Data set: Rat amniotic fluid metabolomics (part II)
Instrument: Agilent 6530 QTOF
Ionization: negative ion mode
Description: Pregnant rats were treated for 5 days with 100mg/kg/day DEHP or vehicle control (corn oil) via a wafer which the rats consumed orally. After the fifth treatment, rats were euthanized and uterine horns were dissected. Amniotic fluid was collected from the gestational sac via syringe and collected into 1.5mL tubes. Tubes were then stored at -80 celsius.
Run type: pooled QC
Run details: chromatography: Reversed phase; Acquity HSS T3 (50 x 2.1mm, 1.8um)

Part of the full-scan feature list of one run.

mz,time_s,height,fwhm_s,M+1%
207.934,1088,1.3e3,13,-
255.232,1088,1.1e3,53,-
246.074,1089,9.6e2,21,-
207.932,1090,1.2e3,10,-
132.944,1090,9.7e2,4,-
146.934,1091,1.3e3,10,-
101.936,1092,1.5e3,69,-
269.840,1093,1.1e3,33,-
541.337,1094,4.5e3,5,41
531.309,1094,2.4e3,5,37
233.862,1094,1.2e3,79,-
175.959,1094,1.2e3,10,-
257.818,1094,1.1e3,4,-
279.867,1095,1.3e3,20,-
225.066,1096,3.0e3,86,-
246.076,1096,9.6e2,13,-
368.889,1096,9.8e2,10,-
235.858,1096,9.4e2,21,-
235.924,1097,1.1e3,75,-
175.959,1097,1.1e3,9,-
440.889,1097,1.0e3,5,-
650.141,1098,1.2e3,6,-
178.968,1098,1.1e3,16,-
658.172,1098,9.5e2,3,-
136.893,1099,1.0e3,19,-
682.150,1100,1.4e3,6,-
211.917,1100,1.0e3,71,-
345.207,1100,1.7e3,5,-
631.242,1103,1.4e3,5,-
280.622,1103,1.9e3,74,-
154.973,1103,1.2e3,4,-
155.000,1103,1.1e3,4,-
225.068,1104,2.9e3,6,-
257.047,1104,1.2e3,5,-
239.082,1106,1.3e3,35,-
229.178,1107,9.8e2,7,-
229.181,1108,1.0e3,20,-
281.864,1108,1.0e3,41,-
372.901,1108,1.6e3,85,-
146.935,1109,1.2e3,17,-
